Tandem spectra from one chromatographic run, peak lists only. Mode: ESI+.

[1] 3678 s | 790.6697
[124.9989, 32]
[184.0719, 999]
[185.0754, 220]
[186.0761, 142]
[187.0799, 14]

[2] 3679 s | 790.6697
[183.9991, 999]
[185.0127, 278]
[186.0331, 196]
[186.9977, 20]
[491.3531, 44]
[493.4948, 17]
[601.5330, 28]
[605.5874, 43]
[649.5599, 28]
[747.6031, 13]
[772.6731, 208]
[773.8444, 20]

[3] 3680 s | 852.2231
[184.0719, 947]
[185.0756, 47]
[223.0629, 31]
[237.0774, 999]
[238.0781, 431]
[239.0741, 542]
[240.0747, 114]
[241.0717, 28]
[311.0945, 36]
[313.0934, 47]
[355.0688, 26]
[357.0655, 33]
[668.5895, 95]
[669.5951, 43]

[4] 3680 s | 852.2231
[183.9971, 306]
[237.0343, 999]
[237.9968, 543]
[238.9762, 752]
[239.9644, 241]
[312.0591, 106]
[313.1322, 112]
[357.0619, 149]
[373.1701, 143]
[431.1340, 107]
[710.7645, 156]
[711.7115, 110]
[792.5886, 490]
[793.6359, 311]

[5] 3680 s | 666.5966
[327.2529, 62]
[340.3667, 110]
[341.3702, 148]
[365.2344, 70]
[366.3133, 147]
[367.3350, 107]
[369.2021, 67]
[383.3579, 166]
[609.3484, 65]
[610.4727, 158]
[631.5150, 937]
[647.7349, 127]
[648.6182, 432]
[649.5288, 999]

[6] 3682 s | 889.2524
[95.1330, 42]
[106.8578, 42]
[106.9164, 48]
[115.1436, 42]
[146.9805, 415]
[184.0717, 999]
[185.0749, 57]
[194.8385, 46]
[207.1386, 45]
[683.5806, 90]
[684.5973, 65]
[705.5744, 201]
[706.5795, 129]
[733.4037, 42]

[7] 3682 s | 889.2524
[184.0872, 61]
[528.3804, 18]
[604.5371, 13]
[627.6448, 12]
[705.5367, 149]
[706.6837, 160]
[748.6549, 29]
[786.0330, 11]
[815.6418, 19]
[829.5768, 999]
[830.5626, 760]
[832.0376, 19]
[870.6946, 37]
[871.8027, 20]

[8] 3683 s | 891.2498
[184.0253, 999]
[184.9351, 55]
[578.5205, 32]
[705.6530, 55]
[706.6113, 33]
[707.5770, 89]
[793.6793, 41]
[809.7910, 60]
[830.5024, 35]
[831.6331, 425]
[832.6040, 101]
[872.6643, 73]
[873.7338, 40]
[874.7966, 28]

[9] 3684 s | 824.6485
[184.0041, 999]
[185.0509, 22]
[482.4037, 21]
[510.3930, 16]
[630.6450, 11]
[641.5931, 31]
[683.5796, 699]
[684.2504, 27]
[765.5631, 159]
[781.4584, 13]
[795.1809, 35]
[795.7816, 23]
[806.7679, 12]

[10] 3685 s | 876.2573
[183.9642, 147]
[185.0506, 13]
[237.0923, 13]
[311.0450, 16]
[637.7001, 11]
[692.6575, 16]
[693.6864, 21]
[733.7041, 79]
[734.6108, 763]
[735.6173, 999]
[736.8800, 17]
[816.6669, 51]
[817.6215, 37]
[857.6416, 16]

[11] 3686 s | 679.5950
[262.2157, 128]
[383.3409, 236]
[384.3335, 264]
[385.3227, 207]
[405.2231, 162]
[406.2892, 340]
[407.3096, 412]
[408.3241, 150]
[409.2480, 174]
[574.6371, 284]
[575.5531, 762]
[645.5872, 296]
[662.5591, 315]
[663.5139, 999]

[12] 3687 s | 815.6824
[183.9863, 999]
[185.0134, 274]
[186.0091, 80]
[796.6897, 34]
[797.6686, 263]
[798.6793, 11]

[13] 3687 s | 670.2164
[149.0438, 338]
[167.0542, 118]
[221.0826, 543]
[223.0620, 365]
[225.0410, 999]
[227.0207, 86]
[239.0932, 390]
[281.0490, 313]
[283.0286, 107]
[299.0594, 618]
[341.0178, 77]
[355.0681, 119]
[359.0254, 142]
[415.0333, 72]

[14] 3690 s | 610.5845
[262.2149, 999]
[264.2004, 481]
[264.9437, 23]
[266.2346, 13]
[355.0390, 97]
[356.0129, 13]
[362.3174, 25]
[366.3375, 47]
[575.5599, 14]
[592.5800, 22]
[593.6414, 105]

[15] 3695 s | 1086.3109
[281.0128, 275]
[282.0206, 96]
[341.0316, 115]
[342.0494, 137]
[355.0185, 516]
[355.9997, 394]
[371.0847, 156]
[429.0213, 338]
[430.1093, 268]
[503.1576, 329]
[504.0697, 222]
[577.5087, 113]
[1038.0443, 999]
[1052.2656, 368]

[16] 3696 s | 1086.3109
[267.0792, 61]
[280.9842, 251]
[341.0748, 168]
[355.1107, 898]
[371.1104, 116]
[415.0181, 58]
[429.0407, 606]
[445.0909, 173]
[503.0869, 429]
[519.1781, 53]
[577.0414, 169]
[1036.0367, 82]
[1037.2035, 999]
[1051.1615, 293]

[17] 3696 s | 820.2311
[184.0039, 581]
[236.9804, 999]
[311.0364, 94]
[340.9393, 98]
[355.0016, 170]
[371.0829, 149]
[429.0818, 109]
[434.2743, 231]
[435.3154, 219]
[760.5331, 125]
[761.5139, 224]
[790.3024, 596]
[791.1365, 128]
[801.6342, 121]

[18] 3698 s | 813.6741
[184.0469, 999]
[185.0506, 127]
[796.6986, 223]

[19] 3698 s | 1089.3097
[281.0253, 121]
[355.0991, 307]
[356.0310, 252]
[357.0392, 217]
[358.0884, 112]
[429.0587, 190]
[430.0776, 162]
[431.0610, 160]
[503.0665, 142]
[504.0473, 131]
[505.0437, 186]
[1038.9384, 109]
[1040.1323, 999]
[1054.1140, 344]

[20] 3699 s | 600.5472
[250.2675, 159]
[252.2091, 219]
[263.1873, 167]
[264.1701, 235]
[313.3197, 135]
[319.2230, 193]
[320.3437, 322]
[327.3340, 173]
[526.5537, 171]
[544.6129, 151]
[565.5854, 332]
[582.5375, 326]
[583.5558, 221]
[600.5556, 999]

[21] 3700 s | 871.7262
[184.0173, 192]
[685.5969, 89]
[686.6302, 999]
[688.6807, 69]
[730.5924, 220]
[731.6157, 139]
[752.5699, 34]
[811.6024, 161]
[812.5934, 897]
[813.6445, 260]
[828.5669, 317]
[829.5430, 136]
[853.6980, 243]
[854.7002, 41]

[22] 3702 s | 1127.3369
[478.3659, 278]
[497.5336, 209]
[498.3633, 999]
[500.5027, 151]
[504.5206, 333]
[522.4501, 348]
[618.4698, 197]
[747.4833, 174]
[792.7301, 178]
[803.8258, 332]
[822.4880, 173]
[1066.7388, 251]
[1095.1204, 412]
[1109.0713, 170]

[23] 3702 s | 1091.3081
[281.0343, 84]
[355.1261, 151]
[356.0638, 312]
[357.0942, 96]
[358.0781, 121]
[431.1266, 170]
[433.1656, 91]
[503.9721, 88]
[582.0320, 106]
[1026.2754, 131]
[1040.1260, 79]
[1042.0884, 942]
[1056.2870, 196]
[1091.3131, 999]

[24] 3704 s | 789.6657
[184.0289, 999]
[184.9694, 260]
[186.0404, 93]
[771.6733, 173]

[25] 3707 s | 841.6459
[183.9570, 999]
[184.9433, 230]
[185.9406, 28]
[655.6469, 20]
[656.5609, 185]
[657.5258, 12]
[782.6476, 69]
[811.4246, 13]
[823.6417, 145]
[832.9779, 13]

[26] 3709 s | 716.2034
[149.0437, 433]
[184.0714, 225]
[211.0255, 231]
[223.0618, 824]
[225.0410, 999]
[227.0205, 376]
[281.0492, 330]
[283.0282, 862]
[285.0075, 516]
[285.0442, 356]
[299.0595, 585]
[341.0505, 263]
[344.9746, 215]
[359.0258, 381]

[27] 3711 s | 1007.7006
[604.7518, 132]
[651.5034, 136]
[687.4980, 183]
[780.7087, 115]
[782.7961, 186]
[803.4615, 168]
[810.6174, 152]
[820.9061, 242]
[824.7572, 999]
[866.7428, 382]
[923.7271, 176]
[961.9996, 114]
[989.6185, 651]
[990.4592, 273]

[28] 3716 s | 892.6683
[184.0032, 999]
[184.9746, 128]
[261.9654, 16]
[605.4039, 20]
[707.6041, 19]
[708.6619, 166]
[811.6166, 20]
[817.6729, 21]
[819.7526, 15]
[833.6161, 24]
[834.7083, 101]
[844.3000, 16]
[875.6219, 48]
[876.6326, 16]

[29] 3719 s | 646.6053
[271.2900, 70]
[287.3493, 47]
[289.2071, 563]
[341.3531, 554]
[342.2278, 38]
[345.3076, 167]
[363.3221, 381]
[408.4868, 24]
[555.6092, 89]
[573.5917, 25]
[577.5131, 38]
[628.6934, 567]
[629.6387, 999]
[630.7009, 24]

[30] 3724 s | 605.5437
[265.2408, 85]
[271.1696, 61]
[289.1930, 210]
[345.2906, 48]
[363.2301, 307]
[365.2735, 790]
[381.2982, 52]
[395.3143, 35]
[495.5766, 78]
[513.4479, 474]
[531.5399, 75]
[586.6984, 131]
[587.5410, 999]
[588.5610, 39]

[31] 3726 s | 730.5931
[339.2763, 76]
[364.2501, 239]
[367.2793, 87]
[383.2990, 100]
[384.2969, 201]
[385.2772, 122]
[392.2508, 319]
[433.3022, 175]
[435.3344, 289]
[597.4872, 405]
[625.5143, 72]
[695.6549, 84]
[712.5897, 107]
[713.5396, 999]

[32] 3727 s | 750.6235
[104.1064, 11]
[124.9990, 14]
[146.9812, 14]
[184.0720, 999]
[185.0755, 235]
[186.0764, 98]
[426.3157, 11]
[426.8191, 18]
[427.3238, 17]
[626.5800, 142]

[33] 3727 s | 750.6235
[183.9915, 999]
[184.9863, 263]
[185.9979, 104]
[252.9280, 20]
[364.2934, 135]
[365.1533, 17]
[387.2060, 78]
[390.3474, 55]
[427.4000, 33]
[626.5906, 779]
[627.5526, 24]
[707.6117, 15]
[732.4987, 52]
[741.9766, 18]

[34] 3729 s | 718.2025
[184.0044, 999]
[206.9582, 113]
[209.0420, 56]
[221.0775, 105]
[266.9583, 64]
[281.0817, 110]
[282.1109, 68]
[283.0848, 82]
[341.0300, 70]
[343.1131, 80]
[355.0920, 64]
[357.1104, 60]
[491.0863, 51]
[577.5455, 136]

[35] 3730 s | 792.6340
[124.9990, 33]
[184.0720, 999]
[185.0755, 229]
[186.0762, 104]

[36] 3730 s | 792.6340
[184.0257, 999]
[185.0226, 256]
[185.9974, 136]
[493.4250, 17]
[519.3915, 10]
[607.5536, 11]
[612.6924, 40]
[630.8645, 11]
[651.5381, 158]
[668.6338, 56]
[733.6381, 18]
[749.6152, 26]
[762.7924, 21]
[774.7231, 30]

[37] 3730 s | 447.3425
[85.0745, 170]
[99.1234, 150]
[141.0527, 655]
[148.9456, 65]
[167.0574, 18]
[287.7734, 29]
[289.0722, 999]
[307.1256, 366]
[418.3809, 29]
[429.4301, 20]
[431.1017, 90]

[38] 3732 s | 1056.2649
[266.9595, 270]
[281.0052, 390]
[326.0504, 143]
[341.0191, 473]
[341.9215, 134]
[354.9627, 999]
[356.0876, 500]
[371.0405, 947]
[372.0258, 539]
[429.1313, 402]
[430.0605, 272]
[445.1120, 637]
[446.1506, 370]
[519.2050, 195]

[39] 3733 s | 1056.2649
[250.9059, 104]
[264.9714, 44]
[266.9066, 271]
[281.0602, 306]
[285.0111, 72]
[324.9356, 129]
[340.9691, 410]
[354.9860, 858]
[371.0655, 999]
[415.2112, 59]
[429.0126, 424]
[445.0663, 736]
[503.2052, 162]
[519.2151, 206]

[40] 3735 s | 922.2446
[206.9543, 66]
[237.0179, 999]
[281.0242, 42]
[311.0309, 136]
[340.9901, 62]
[355.0891, 160]
[371.0327, 120]
[385.0504, 73]
[429.0709, 91]
[445.0442, 93]
[459.0896, 57]
[503.0757, 45]
[533.0571, 52]
[607.2162, 46]

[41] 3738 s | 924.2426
[149.0434, 12]
[163.0589, 24]
[184.0716, 16]
[223.0618, 44]
[237.0773, 999]
[238.0780, 236]
[239.0740, 191]
[299.0584, 15]
[311.0959, 44]
[312.0947, 14]
[313.0927, 17]
[355.0670, 16]
[357.0671, 12]
[359.0239, 19]

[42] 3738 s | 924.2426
[206.9326, 68]
[236.9986, 999]
[238.0247, 349]
[238.9857, 261]
[311.0690, 157]
[312.0512, 52]
[313.0720, 78]
[355.1146, 147]
[357.0716, 47]
[371.1053, 89]
[429.1217, 75]
[431.0545, 58]
[459.1227, 60]
[535.0283, 63]

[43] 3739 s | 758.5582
[183.9630, 772]
[364.2428, 10]
[367.2410, 35]
[392.2583, 118]
[421.3558, 13]
[496.3517, 11]
[502.3636, 11]
[617.5841, 999]
[618.2977, 30]
[698.4188, 22]
[699.5150, 35]
[740.4868, 52]

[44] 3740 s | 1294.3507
[341.0900, 147]
[354.9486, 79]
[369.1165, 70]
[479.8118, 161]
[503.0316, 87]
[539.2289, 124]
[685.0679, 295]
[905.2540, 180]
[1027.6346, 80]
[1217.1163, 67]
[1258.5739, 260]
[1260.3105, 999]
[1277.4045, 126]
[1278.2900, 291]

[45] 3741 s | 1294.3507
[326.8649, 150]
[355.0555, 251]
[663.7378, 140]
[688.5063, 106]
[888.7657, 177]
[1011.8030, 150]
[1021.4335, 256]
[1030.9286, 260]
[1111.2395, 141]
[1242.3156, 116]
[1257.7595, 294]
[1259.4166, 999]
[1261.7070, 109]
[1278.3779, 115]

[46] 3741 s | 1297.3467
[342.0007, 157]
[355.1538, 153]
[356.9449, 357]
[504.0102, 334]
[505.0317, 453]
[532.4540, 230]
[774.6746, 264]
[830.7196, 229]
[925.3634, 161]
[1039.3625, 204]
[1199.0377, 461]
[1238.4852, 269]
[1253.8535, 186]
[1262.2505, 999]

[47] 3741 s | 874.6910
[184.0762, 468]
[185.1234, 52]
[355.0873, 45]
[588.4692, 43]
[689.7212, 581]
[691.6443, 67]
[714.2975, 62]
[733.6084, 999]
[814.6008, 53]
[815.6885, 287]
[816.6545, 409]
[831.6147, 107]
[844.7834, 48]
[856.5894, 93]

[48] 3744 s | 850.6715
[183.9850, 186]
[423.3782, 13]
[709.5985, 999]
[710.3206, 42]
[791.6084, 30]
[850.6703, 262]

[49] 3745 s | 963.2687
[402.2804, 357]
[486.5606, 396]
[612.6411, 415]
[638.0136, 999]
[681.5306, 524]
[682.4766, 803]
[685.6167, 792]
[734.5820, 488]
[793.8795, 411]
[894.9713, 397]
[901.7308, 376]
[904.7880, 654]
[935.0559, 417]
[945.9342, 966]

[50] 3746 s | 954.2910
[114.8436, 32]
[166.9273, 34]
[187.9492, 38]
[223.0611, 44]
[237.0775, 999]
[238.0776, 213]
[239.0744, 206]
[290.9521, 45]
[426.8213, 40]
[798.8752, 47]
[872.5399, 48]
[899.0568, 40]
[925.1553, 45]

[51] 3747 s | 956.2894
[155.9004, 64]
[158.1874, 54]
[184.0694, 72]
[223.0626, 109]
[237.0774, 999]
[238.0781, 410]
[239.0740, 503]
[240.0735, 105]
[269.7689, 64]
[271.7929, 67]
[276.9778, 68]
[407.0308, 83]
[507.1039, 59]

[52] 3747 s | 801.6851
[183.9825, 999]
[184.9569, 67]
[659.6028, 49]
[660.5697, 722]
[661.3870, 10]
[783.6494, 123]

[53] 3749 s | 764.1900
[184.0010, 999]
[185.0131, 238]
[206.9564, 141]
[252.9581, 283]
[254.9572, 171]
[266.9749, 280]
[268.0826, 102]
[269.0121, 151]
[327.0576, 207]
[327.9690, 141]
[329.0665, 160]
[341.1051, 142]
[403.1205, 125]
[623.5056, 119]

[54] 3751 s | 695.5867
[355.2537, 530]
[411.3350, 543]
[412.3813, 128]
[413.3887, 128]
[420.4124, 150]
[421.0976, 135]
[511.3362, 134]
[576.3885, 447]
[597.5523, 292]
[621.3640, 162]
[676.6285, 254]
[677.6179, 999]
[678.5989, 840]
[679.3643, 156]

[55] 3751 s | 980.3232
[340.2071, 196]
[370.2422, 245]
[372.2631, 392]
[373.2318, 223]
[385.0915, 221]
[421.1882, 182]
[443.8011, 169]
[835.6046, 182]
[879.5599, 214]
[903.2719, 999]
[919.7909, 221]
[920.8201, 359]
[948.7384, 237]
[962.8149, 201]

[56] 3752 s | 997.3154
[367.1422, 44]
[422.1520, 49]
[520.2395, 35]
[550.9105, 65]
[748.5927, 37]
[813.7800, 827]
[814.6620, 999]
[827.7866, 50]
[829.6113, 48]
[835.7684, 26]
[891.8599, 28]
[937.7592, 62]
[979.3143, 127]
[979.9346, 118]

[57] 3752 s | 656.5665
[355.2549, 150]
[356.2551, 288]
[357.2449, 231]
[381.2932, 318]
[382.2655, 698]
[383.2766, 749]
[384.2596, 250]
[385.2941, 195]
[410.3233, 180]
[411.3130, 193]
[550.5266, 262]
[551.4830, 999]
[579.4917, 396]
[639.5322, 301]

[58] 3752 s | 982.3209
[237.0468, 562]
[341.1073, 224]
[355.1922, 349]
[372.6803, 376]
[400.1772, 230]
[445.4537, 270]
[503.1223, 391]
[563.1112, 406]
[622.3566, 217]
[682.2993, 356]
[799.6924, 351]
[903.3352, 217]
[905.2583, 999]
[933.1171, 311]

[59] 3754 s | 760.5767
[184.0078, 999]
[280.9964, 453]
[282.0020, 208]
[282.9742, 294]
[340.9618, 57]
[357.0192, 58]
[429.0017, 175]
[430.0383, 117]
[431.0300, 263]
[503.0870, 197]
[504.0966, 233]
[505.0683, 533]
[619.5897, 67]
[742.8507, 80]

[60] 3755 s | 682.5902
[382.2491, 179]
[383.3695, 215]
[384.2628, 216]
[385.3487, 245]
[409.2955, 358]
[410.2812, 671]
[411.4066, 569]
[437.3923, 295]
[548.5607, 295]
[549.5302, 999]
[577.5045, 257]
[618.6354, 178]
[664.6259, 935]
[665.6240, 430]

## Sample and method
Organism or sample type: Mus musculus
Preparation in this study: Modified Folch chloroform-methanol-water extraction; lipid layer in methanol; nanoUPLC HSS T3 column, 90 min gradient; Velos Orbitrap, HCD and CID, positive mode.
Strain: C57BL/6J
Material: lung
Method: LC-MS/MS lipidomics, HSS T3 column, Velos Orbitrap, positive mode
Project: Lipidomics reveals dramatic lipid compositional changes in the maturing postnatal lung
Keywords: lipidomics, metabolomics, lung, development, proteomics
